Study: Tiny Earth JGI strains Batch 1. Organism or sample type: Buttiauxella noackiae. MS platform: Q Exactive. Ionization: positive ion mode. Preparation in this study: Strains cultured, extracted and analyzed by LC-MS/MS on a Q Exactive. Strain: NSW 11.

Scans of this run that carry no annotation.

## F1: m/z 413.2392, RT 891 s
57.0720 21
69.0470 23
87.0466 20
89.0623 81
105.0727 100
115.0783 33
119.0885 33
121.0678 28
133.0891 63
177.1163 23
199.1739 17
230.2531 25
231.0833 15
321.1509 21

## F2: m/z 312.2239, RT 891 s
57.0718 92
69.0720 34
81.0721 48
89.0621 38
95.0880 50
105.0724 75
109.1038 35
115.0780 74
175.0192 57
235.1740 86
261.1537 100
276.1774 93
277.1847 65
294.1882 41

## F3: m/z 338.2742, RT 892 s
57.0719 45
81.0723 33
89.0622 43
95.0881 35
105.0726 77
115.0782 55
119.0884 30
133.0890 32
167.0228 31
185.0338 33
237.1387 32
261.1540 100
276.1777 74
294.1885 28

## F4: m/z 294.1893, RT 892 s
57.0719 100
69.0721 26
81.0723 35
83.0879 26
95.0881 38
105.0726 55
109.1039 26
115.0782 68
175.0195 50
235.1743 76
261.1540 71
276.1776 72
277.1852 66
294.1884 33

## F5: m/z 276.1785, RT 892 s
57.0718 82
69.0719 24
81.0721 33
83.0877 24
95.0879 38
105.0723 48
109.1037 26
115.0779 82
119.0881 23
175.0190 60
231.0825 28
235.1737 100
261.1534 74
276.1771 92

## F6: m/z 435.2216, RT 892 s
57.0720 17
69.0470 19
70.0674 15
87.0466 21
89.0623 83
105.0727 100
115.0783 39
119.0885 37
121.0678 32
133.0891 64
177.1163 23
199.1739 23
230.2530 24
321.1508 36

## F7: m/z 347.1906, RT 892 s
57.0719 38
81.0723 36
89.0622 60
95.0881 36
105.0726 100
115.0782 53
119.0884 40
133.0890 43
167.0228 42
169.0385 35
185.0338 44
237.1388 44
262.1576 30
321.2341 30

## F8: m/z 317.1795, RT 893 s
57.0718 54
81.0721 17
89.0620 17
95.0879 18
105.0724 32
115.0780 20
175.0191 21
179.1104 21
235.1738 100
261.1535 93
262.1569 16
276.1772 77
277.1845 73
294.1880 30

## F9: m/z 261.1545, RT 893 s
57.0717 56
58.0670 18
69.0719 19
81.0720 24
95.0878 29
105.0722 28
109.1036 21
115.0778 29
153.0576 21
175.0189 39
219.1057 19
230.2521 19
235.1735 100
261.1530 68

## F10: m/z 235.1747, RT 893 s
57.0717 69
69.0719 30
81.0720 35
83.0877 25
95.0878 40
105.0723 33
109.1036 31
115.0778 38
153.0576 37
161.0992 33
175.0189 51
219.1057 29
230.2520 28
235.1735 100

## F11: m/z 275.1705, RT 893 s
57.0718 53
69.0719 14
81.0721 20
83.0877 13
95.0879 23
105.0723 23
109.1037 15
175.0190 24
179.1103 13
235.1737 100
236.1771 16
243.1401 14
261.1533 68
263.1693 17

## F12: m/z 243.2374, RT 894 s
57.0717 64
69.0719 28
81.0720 34
83.0877 22
95.0878 37
105.0722 29
109.1036 28
115.0778 19
153.0575 21
161.0992 32
175.0189 39
219.1057 28
230.2520 21
235.1734 100

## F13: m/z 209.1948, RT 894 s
57.0717 100
67.0562 31
69.0719 50
81.0720 63
83.0876 42
95.0878 66
97.1035 31
105.0722 46
109.1036 54
153.0576 42
161.0992 75
175.0189 63
177.0944 35
203.1105 32

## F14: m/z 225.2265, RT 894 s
57.0719 100
58.0671 25
67.0564 31
69.0720 48
81.0722 57
83.0879 38
95.0880 57
97.1037 24
105.0725 34
109.1038 41
153.0579 22
161.0995 46
175.0193 36
219.1060 29

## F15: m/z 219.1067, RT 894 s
57.0717 100
67.0562 33
69.0719 51
81.0720 60
83.0877 42
95.0878 67
105.0722 38
109.1036 51
123.1194 30
153.0576 34
161.0992 76
163.0785 39
175.0189 60
219.1057 54

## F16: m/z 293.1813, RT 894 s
57.0718 52
81.0721 22
95.0880 24
105.0724 23
109.1038 19
175.0192 19
235.1740 100
236.1774 15
261.1537 90
262.1571 15
263.1697 18
276.1774 95
277.1848 98
278.1891 17

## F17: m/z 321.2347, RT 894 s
57.0718 53
81.0721 18
89.0620 15
95.0879 20
105.0724 25
179.1103 20
235.1738 82
236.1772 15
261.1535 100
262.1569 16
263.1695 16
276.1772 88
277.1843 56
294.1880 35

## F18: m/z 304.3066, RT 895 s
57.0718 64
81.0721 27
89.0620 18
95.0879 30
105.0724 29
109.1037 24
175.0191 22
179.1104 19
235.1738 100
261.1535 98
263.1696 19
276.1772 92
277.1845 83
294.1880 40

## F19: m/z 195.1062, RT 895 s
57.0717 58
67.0562 21
69.0719 32
81.0720 40
83.0877 30
95.0878 45
97.1034 22
98.9776 38
105.0358 68
105.0722 30
109.1036 37
161.0991 100
163.0784 89
175.0188 33

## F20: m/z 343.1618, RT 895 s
57.0719 78
67.0564 32
81.0722 41
89.0622 41
91.0567 34
95.0881 45
105.0725 54
109.1039 39
167.0227 39
169.0384 34
185.0337 40
237.1387 32
261.1539 100
276.1777 78

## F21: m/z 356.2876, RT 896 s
57.0719 66
69.0470 47
81.0723 53
89.0622 82
91.0568 54
95.0881 60
105.0726 100
109.1039 47
133.0890 58
167.0228 67
169.0385 63
185.0338 76
237.1389 68
321.2341 51

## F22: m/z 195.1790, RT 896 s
57.0717 50
69.0719 26
81.0720 29
83.0876 29
95.0878 34
97.1034 19
98.9776 33
105.0358 78
109.1035 33
139.1144 23
161.0991 42
163.0784 100
175.0188 27
195.1780 23

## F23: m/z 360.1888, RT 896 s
57.0719 64
69.0470 53
81.0723 57
89.0622 84
95.0185 51
95.0881 63
105.0726 100
109.1039 51
133.0890 62
167.0228 81
169.0385 75
185.0338 87
237.1388 92
321.2341 75

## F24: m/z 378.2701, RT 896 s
57.0719 59
69.0470 52
81.0723 50
89.0622 92
95.0185 56
95.0881 51
105.0726 100
133.0890 69
167.0229 48
169.0385 43
185.0338 53
199.1738 52
237.1389 51
365.1436 44

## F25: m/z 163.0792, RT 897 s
57.0717 39
69.0719 34
71.0875 20
81.0720 26
83.0876 41
95.0878 33
97.1035 25
98.9776 60
105.0358 76
109.1036 30
139.1144 21
149.0262 44
161.0992 70
163.0784 100

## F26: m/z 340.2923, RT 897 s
57.0719 100
67.0564 48
81.0722 62
89.0621 54
91.0567 60
95.0880 67
105.0725 68
109.1038 56
167.0227 69
169.0384 61
185.0337 71
237.1386 68
261.1539 76
276.1776 54

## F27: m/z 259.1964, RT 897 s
57.0718 100
58.0671 42
67.0563 38
69.0720 47
81.0721 76
83.0878 49
95.0879 75
97.1036 33
105.0724 35
109.1037 61
163.0787 80
175.0191 51
230.2524 50
235.1738 70

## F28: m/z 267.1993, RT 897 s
57.0718 100
58.0671 42
67.0563 39
69.0720 46
71.0877 30
81.0722 67
83.0878 44
95.0880 70
105.0724 33
109.1038 55
163.0788 80
175.0192 38
230.2525 34
235.1740 58

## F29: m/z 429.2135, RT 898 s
57.0720 39
69.0471 38
70.0675 26
83.0517 23
87.0466 26
89.0623 100
105.0727 82
121.0679 38
133.0892 77
177.1164 28
199.1740 64
331.1379 55
365.1440 24
379.3222 30

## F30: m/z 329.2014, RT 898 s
57.0719 91
69.0720 55
81.0722 79
89.0621 55
91.0567 69
95.0880 92
105.0725 65
109.1038 68
163.0789 59
167.0227 87
169.0384 74
185.0336 85
237.1386 100
321.2338 68
